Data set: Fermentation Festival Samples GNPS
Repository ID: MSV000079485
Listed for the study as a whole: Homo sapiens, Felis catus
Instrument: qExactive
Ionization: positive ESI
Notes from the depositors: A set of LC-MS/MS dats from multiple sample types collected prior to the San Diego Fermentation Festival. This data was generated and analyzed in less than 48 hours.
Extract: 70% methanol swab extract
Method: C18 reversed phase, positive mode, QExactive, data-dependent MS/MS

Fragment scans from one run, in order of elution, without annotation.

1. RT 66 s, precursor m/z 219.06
119.0854 4
166.0935 3
172.9420 5
177.9325 16
184.1049 5
190.9514 3
191.0591 11
194.9434 26
195.9432 100
201.0021 3
203.1435 11
213.9532 6
219.0622 11

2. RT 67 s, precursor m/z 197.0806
125.0598 30
137.0961 4
151.0389 100
151.0747 5
179.0701 41
179.1053 5
197.0806 16

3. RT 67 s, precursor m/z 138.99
111.0808 6
115.9701 100
121.0284 11
121.0646 3
121.1012 4

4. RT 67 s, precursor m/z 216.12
135.0803 8
139.0750 9
153.0906 5
163.0749 16
174.9370 5
181.0856 100
192.9480 33
198.1482 18
199.0962 20

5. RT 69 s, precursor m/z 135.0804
105.0701 10
107.0494 45
107.0858 100
117.0699 13
119.0857 6
135.0802 59

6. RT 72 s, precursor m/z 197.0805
125.0598 31
137.0963 4
151.0389 100
151.0748 5
179.0701 46
179.1046 4
197.0806 17

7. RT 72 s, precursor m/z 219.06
172.9414 4
177.9324 13
191.0588 10
194.9434 25
195.9060 3
195.9432 100
203.1427 10
213.9531 4
219.0615 10

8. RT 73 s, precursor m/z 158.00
102.0917 5
106.9922 80
111.9684 10
125.0026 100

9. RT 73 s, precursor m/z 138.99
111.0807 4
115.9702 100
121.0285 14
121.0654 3
121.1015 5

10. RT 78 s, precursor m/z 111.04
111.0443 37
111.0806 100

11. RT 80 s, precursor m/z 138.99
111.0806 4
115.9701 100
121.0285 13
121.1014 4

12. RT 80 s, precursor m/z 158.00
102.0917 4
106.9922 80
111.9687 11
125.0026 100
158.0027 6

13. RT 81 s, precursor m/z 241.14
109.0648 2
123.0802 4
163.1120 2
165.0907 2
176.9329 3
181.0869 1
194.9433 37
205.1217 5
212.9542 1
217.9591 23
223.1327 4
241.1407 100

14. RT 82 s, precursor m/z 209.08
121.0648 11
121.1010 11
123.0805 27
133.1010 11
149.0959 11
151.1116 14
166.0624 19
167.0699 11
178.0621 52
179.0336 16
181.0855 22
194.0570 100
203.9382 12
209.0790 98

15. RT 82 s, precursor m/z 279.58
120.0810 3
149.0232 100
153.0546 15
158.9964 6
161.0117 3
167.0698 6
177.0068 6
185.0807 50
189.0071 5
200.9180 15
219.0164 6
228.9132 14
256.9067 6
274.9168 6

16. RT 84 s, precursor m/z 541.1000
166.9820 15
185.0806 100
194.9772 18
224.9870 35
242.9978 69
266.9978 26
283.0288 21
307.0281 31
309.0083 42
327.0181 23
331.0287 23
349.0384 47
361.0408 28
409.0615 31

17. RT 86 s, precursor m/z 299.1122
178.0627 9
192.0779 28
194.0573 100
195.1014 10
197.0800 25
208.0731 18
209.0802 25
220.0726 14
223.0970 23
235.0959 21
236.0677 21
251.0912 32
263.0906 14
281.1346 5

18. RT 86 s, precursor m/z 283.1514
225.1102 1
247.1320 2
265.1408 24
283.1508 100

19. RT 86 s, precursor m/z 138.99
111.0807 6
114.9713 3
115.9702 100
121.0286 14
121.0651 3
121.1012 4

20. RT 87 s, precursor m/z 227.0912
109.1013 8
123.0804 10
139.0753 11
140.0468 12
151.1119 9
155.0700 24
166.0621 14
167.0701 100
178.0622 50
181.0493 23
181.0854 15
195.0649 13
209.0806 38
227.0913 10

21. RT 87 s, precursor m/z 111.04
111.0442 37
111.0806 100

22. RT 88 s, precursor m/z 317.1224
167.0699 24
178.0624 17
182.0571 20
185.0811 14
192.0779 6
194.0572 100
197.0804 81
209.0803 47
221.0805 12
223.0971 9
235.0959 21
251.0912 15
263.0911 39
281.1014 5

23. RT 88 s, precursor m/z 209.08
107.0859 12
109.0653 16
109.1015 11
123.0803 26
133.1013 12
151.1119 24
166.0620 10
167.0701 12
178.0625 34
179.0340 10
181.0857 13
194.0571 51
203.9384 11
209.0788 100

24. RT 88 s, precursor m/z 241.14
109.1016 2
123.0804 3
125.0960 2
165.0909 2
176.9325 4
194.9434 50
212.9536 2
217.9591 28
223.1323 3
241.1407 100

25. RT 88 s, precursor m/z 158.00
102.0916 4
106.9922 88
111.9686 11
125.0026 100
158.0028 6

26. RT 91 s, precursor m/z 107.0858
105.0445 2
105.0702 56
107.0857 100

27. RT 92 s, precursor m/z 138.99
111.0808 3
114.9712 3
115.9702 100
121.0285 13
121.0648 3
121.1012 4

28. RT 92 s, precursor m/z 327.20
102.0044 4
106.9885 4
133.0859 100
177.1118 17

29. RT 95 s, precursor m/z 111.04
100.4536 100

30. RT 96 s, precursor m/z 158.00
102.0915 4
106.9922 77
111.9685 9
125.0025 100
158.0023 5

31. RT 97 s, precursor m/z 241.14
109.0651 2
123.0806 4
141.0906 2
163.1117 2
165.0910 2
176.9324 6
194.9432 64
205.1226 2
212.9540 4
217.9591 37
223.1327 5
241.1407 100

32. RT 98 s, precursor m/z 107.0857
105.0456 3
105.0702 48
107.0858 100

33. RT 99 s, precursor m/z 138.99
114.9710 3
115.9701 100
121.0285 13
121.1013 5

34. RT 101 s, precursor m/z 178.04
114.0374 100
119.0518 15
150.0265 3
172.9537 6

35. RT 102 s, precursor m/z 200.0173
128.9507 8
135.9451 4
176.9330 10
176.9809 13
194.9433 100

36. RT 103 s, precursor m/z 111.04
101.9283 100

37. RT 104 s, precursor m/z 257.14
105.0701 14
133.0648 58
137.0595 100
140.0681 3
163.0755 4
165.0906 36
175.0753 3
200.9182 10
216.0389 3
218.9302 3
228.9134 16

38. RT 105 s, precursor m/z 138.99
111.0805 4
115.9701 100
121.0285 16
121.1014 5

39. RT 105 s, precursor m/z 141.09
113.0959 4
116.9662 37
117.9663 100
123.0806 9
123.1172 5
141.0907 13

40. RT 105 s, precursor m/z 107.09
105.0451 7
105.0701 100

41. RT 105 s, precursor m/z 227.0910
109.1013 5
123.0442 10
123.0807 12
125.0961 5
133.1008 5
140.0466 40
151.1118 5
155.0701 75
167.0701 36
181.0493 100
181.0836 6
209.0807 32
209.1532 5
227.0909 14

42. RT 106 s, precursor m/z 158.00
102.0916 7
106.9922 79
111.9686 10
125.0026 100
140.0341 4
158.0026 3

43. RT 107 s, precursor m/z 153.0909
107.0858 100
109.0651 21
109.1014 37
111.0441 30
111.0806 62
111.9690 7
117.0705 13
121.0285 28
125.0599 22
125.0961 54
135.0804 79
135.1166 45
141.9695 12
153.0908 95

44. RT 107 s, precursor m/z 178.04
114.0374 100
119.0530 13

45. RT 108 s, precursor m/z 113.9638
108.9585 15
113.9638 100

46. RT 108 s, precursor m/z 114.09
108.9586 1
114.0915 100

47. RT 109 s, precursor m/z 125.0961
105.0702 7
107.0496 2
107.0858 62
111.0209 5
125.0962 100

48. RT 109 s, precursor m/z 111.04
111.0444 38
111.0807 100

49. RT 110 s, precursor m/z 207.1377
105.0701 7
107.0858 14
119.0856 13
121.1010 9
123.0804 20
147.0803 8
147.1166 9
149.0960 100
155.9764 6
161.0963 7
161.1326 8
165.1273 12
189.1275 12
207.1377 69

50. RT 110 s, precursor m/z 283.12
265.1407 100

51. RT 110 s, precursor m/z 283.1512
265.1406 31
283.1511 100

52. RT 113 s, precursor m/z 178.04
114.0374 100
119.0529 12
172.9537 4

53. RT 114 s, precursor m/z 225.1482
107.0857 32
109.0652 29
119.0856 42
121.1011 54
123.0805 85
125.0960 31
139.0750 35
143.1069 25
149.0958 85
161.1324 37
165.1271 37
167.1062 28
189.1272 39
207.1375 100

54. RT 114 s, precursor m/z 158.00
102.0916 4
106.9922 82
111.9685 7
125.0026 100
158.0030 5

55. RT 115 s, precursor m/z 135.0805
105.0701 15
107.0492 18
107.0858 100
109.0648 4
119.0853 4
135.0803 37

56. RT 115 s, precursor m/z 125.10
105.0703 6
107.0858 32
109.0653 2
111.0209 6
125.0961 100

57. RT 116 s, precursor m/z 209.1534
107.0857 44
109.0650 39
123.0805 100
133.1012 58
139.1115 45
149.0959 35
151.0755 34
151.1116 75
167.0701 40
173.1321 33
177.0543 44
191.1062 30
191.1427 41
209.1535 63

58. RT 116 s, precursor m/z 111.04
104.2592 100

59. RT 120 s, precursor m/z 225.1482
107.0856 31
119.0856 41
121.1013 52
123.0805 63
125.0962 26
137.0958 25
139.0752 31
147.1167 24
149.0960 64
161.0960 25
161.1322 36
165.1271 34
189.1270 27
207.1377 100

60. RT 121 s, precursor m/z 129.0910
101.0600 9
111.0446 7
111.0807 100
111.1171 21
129.0910 70

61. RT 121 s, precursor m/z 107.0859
105.0453 2
105.0702 43
107.0858 100

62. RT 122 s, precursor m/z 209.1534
107.0857 37
109.0651 36
121.1011 32
123.0805 100
125.0961 32
133.1011 74
139.1117 53
151.1116 69
163.1478 37
167.0702 44
173.1324 48
177.0545 40
191.1426 44
209.1534 84

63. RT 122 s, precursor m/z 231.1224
111.0807 77
121.1013 12
129.0907 19
139.0751 22
149.0122 7
157.0859 69
167.1061 12
171.1170 13
173.0963 10
175.0965 100
185.1723 12
213.0426 16
213.1117 61
231.1222 40

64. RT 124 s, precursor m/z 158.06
102.0917 7
106.9922 88
111.9687 7
125.0026 100

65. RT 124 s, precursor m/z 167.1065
105.0337 53
105.0701 10
107.0858 91
109.0650 40
121.1013 44
123.0807 8
125.0962 13
131.0856 11
139.1116 6
143.9749 9
149.0235 9
149.0601 6
149.0959 98
167.1065 100

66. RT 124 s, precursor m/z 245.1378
107.0859 18
109.1016 7
116.9663 6
121.1015 7
125.0961 100
135.0805 8
153.0910 7
163.1116 6
171.1012 18
189.1119 62
199.0440 11
227.0586 9
227.1273 25
245.1374 34

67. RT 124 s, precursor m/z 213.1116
107.0493 30
107.0860 14
111.0809 15
121.1010 15
135.0806 26
137.0960 17
149.0965 17
153.0910 15
163.0750 36
167.0703 100
167.1069 14
177.1277 16
195.1020 34
213.1118 50

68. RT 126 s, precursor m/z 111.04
110.5983 2
111.0442 29
111.0806 100

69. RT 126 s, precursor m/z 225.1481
107.0858 21
111.0807 23
119.0855 26
121.1012 25
123.0805 42
125.0961 19
137.0961 23
139.0751 15
147.1167 15
149.0959 54
161.1321 19
165.1271 23
189.1271 26
207.1376 100

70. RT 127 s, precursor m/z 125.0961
105.0700 5
107.0858 34
109.0652 3
111.0209 2
125.0961 100

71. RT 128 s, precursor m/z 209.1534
107.0857 34
109.0649 31
109.1014 29
121.1012 25
123.0805 100
125.0961 33
133.1011 60
151.1116 82
153.0908 27
167.0699 54
173.1322 29
177.0545 37
191.1431 27
209.1533 57

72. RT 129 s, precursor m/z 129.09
101.0602 9
111.0808 100
111.1170 24
111.9685 6
129.0910 79

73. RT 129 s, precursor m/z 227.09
107.0859 8
109.1014 30
121.1012 7
123.0805 25
125.0961 14
127.1118 9
133.1012 13
149.1322 7
151.1117 24
167.0701 100
173.1323 9
191.1427 9
209.1174 7
209.1534 16

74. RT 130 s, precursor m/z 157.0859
103.0547 4
111.0806 100
121.0648 23
121.1009 6
139.0754 21
139.1117 13
157.0841 49

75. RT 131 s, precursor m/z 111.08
111.0444 23
111.0806 100

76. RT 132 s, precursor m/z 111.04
100.6269 100

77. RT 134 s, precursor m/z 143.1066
101.0963 9
107.0857 42
120.0237 13
125.0961 100
143.1066 17

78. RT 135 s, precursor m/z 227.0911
109.1014 14
123.0805 13
125.0960 5
127.1117 5
133.1012 5
149.0595 4
149.1323 3
151.1115 11
167.0700 100
173.1321 3
177.0543 6
191.1427 4
209.1533 8

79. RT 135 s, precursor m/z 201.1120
107.0857 8
109.1013 39
113.0963 35
119.0857 83
123.0806 29
137.0960 100
141.0910 21
147.0803 14
155.1065 9
165.0908 27
183.1011 15
183.1376 9
195.9430 24
201.1115 24

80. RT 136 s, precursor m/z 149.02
105.0337 100
121.0285 4
149.0233 27

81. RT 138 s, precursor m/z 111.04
111.0442 50
111.0806 100

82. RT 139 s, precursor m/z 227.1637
107.0857 17
109.1014 100
121.1012 18
123.0805 56
125.0961 36
127.0754 13
127.1117 31
133.1010 24
149.1323 20
151.1116 71
169.1222 12
173.1322 21
191.1426 24
209.1534 43

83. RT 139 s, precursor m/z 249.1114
129.0698 6
131.0854 10
157.0646 6
159.0802 21
161.0959 13
171.0800 5
187.0751 19
189.0906 13
199.0748 4
204.0778 11
216.0772 3
221.1168 5
231.1011 11
249.1114 100

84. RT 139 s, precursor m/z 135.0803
105.0701 10
107.0494 14
107.0857 100
109.0651 7
117.0699 14
119.0856 3
135.0803 95

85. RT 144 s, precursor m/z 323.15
123.0424 1
135.0802 1
153.0913 1
177.0909 1
305.1355 21
305.1682 1
323.1465 100

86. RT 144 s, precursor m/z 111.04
111.0444 42
111.0807 100

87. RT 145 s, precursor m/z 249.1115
129.0698 6
131.0855 11
157.0646 5
159.0803 25
161.0959 9
171.0801 7
187.0752 25
189.0909 13
199.0750 5
204.0779 13
216.0777 4
221.1169 5
231.1012 12
249.1119 100

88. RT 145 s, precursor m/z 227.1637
107.0858 19
109.1014 100
121.1013 21
123.0805 50
125.0962 37
127.1118 32
133.1011 20
135.0803 12
149.1324 21
151.1116 69
169.1222 13
173.1323 21
191.1428 28
209.1535 44

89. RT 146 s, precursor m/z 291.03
105.0337 24
116.9664 5
149.0593 3
202.9815 3
220.9921 34
247.0077 100
250.0433 3
261.0231 8
268.0539 6
273.0232 50
291.0339 46

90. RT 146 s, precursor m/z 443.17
105.0338 7
149.0595 25
187.0082 4
233.0782 100
247.0075 8
273.0232 34
291.0337 32
339.0917 4

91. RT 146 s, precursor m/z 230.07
105.0338 100
106.0369 3
145.0170 5
149.0597 16
163.0276 28
179.0009 8
181.0375 7
197.0120 36
207.0535 14
215.0222 12
